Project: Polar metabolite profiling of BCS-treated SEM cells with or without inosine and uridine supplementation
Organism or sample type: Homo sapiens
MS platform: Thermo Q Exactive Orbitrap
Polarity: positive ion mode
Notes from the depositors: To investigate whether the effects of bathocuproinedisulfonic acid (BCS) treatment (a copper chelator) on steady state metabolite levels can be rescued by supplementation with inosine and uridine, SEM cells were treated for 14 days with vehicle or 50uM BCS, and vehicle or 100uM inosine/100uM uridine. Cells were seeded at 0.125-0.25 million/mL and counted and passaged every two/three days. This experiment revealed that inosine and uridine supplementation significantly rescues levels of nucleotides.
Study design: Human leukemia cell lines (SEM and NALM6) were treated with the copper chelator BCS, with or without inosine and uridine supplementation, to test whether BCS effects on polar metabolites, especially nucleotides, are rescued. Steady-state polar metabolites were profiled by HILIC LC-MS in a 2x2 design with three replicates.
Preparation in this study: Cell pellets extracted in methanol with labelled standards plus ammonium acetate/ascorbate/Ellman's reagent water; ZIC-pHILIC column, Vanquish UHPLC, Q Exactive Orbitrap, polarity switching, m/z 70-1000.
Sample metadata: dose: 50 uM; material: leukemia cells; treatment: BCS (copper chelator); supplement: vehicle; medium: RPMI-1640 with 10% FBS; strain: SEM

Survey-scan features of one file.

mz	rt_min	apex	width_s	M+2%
244.165	8.22	1.8e5	28	-
758.080	8.22	1.7e5	21	-
115.039	8.22	1.6e5	22	-
389.011	8.22	1.6e5	13	-
337.030	8.22	1.5e5	10	-
233.046	8.22	1.3e5	9	-
308.097	8.22	1.2e5	9	-
86.060	8.24	7.0e5	25	-
159.029	8.24	6.1e5	17	-
193.054	8.24	5.2e5	21	-
323.060	8.24	2.6e5	24	-
303.118	8.24	2.2e5	11	-
395.027	8.24	1.9e5	13	-
105.074	8.24	1.9e5	10	-
419.110	8.24	1.7e5	21	-
814.627	8.24	1.3e5	11	-
373.037	8.26	8.3e5	17	-
324.092	8.26	5.1e5	21	-
268.102	8.26	3.9e5	34	-
418.960	8.26	3.7e5	16	-
552.100	8.26	2.2e5	13	-
413.037	8.26	1.9e5	13	-
391.047	8.26	1.6e5	10	-
188.055	8.26	1.4e5	16	-
813.682	8.26	1.2e5	8	-
480.115	8.26	1.1e5	9	-
255.016	8.28	8.7e5	18	-
321.092	8.28	6.5e5	17	-
416.059	8.28	4.5e5	14	-
293.084	8.28	4.4e5	18	-
206.066	8.28	4.0e5	21	-
567.056	8.28	3.4e5	10	-
398.016	8.28	3.0e5	21	-
633.066	8.28	2.8e5	21	-
430.064	8.28	2.7e5	13	-
97.028	8.28	2.7e5	18	-
321.079	8.28	2.3e5	18	-
433.108	8.28	2.1e5	14	-
329.048	8.28	1.9e5	18	-
539.038	8.28	1.6e5	14	-
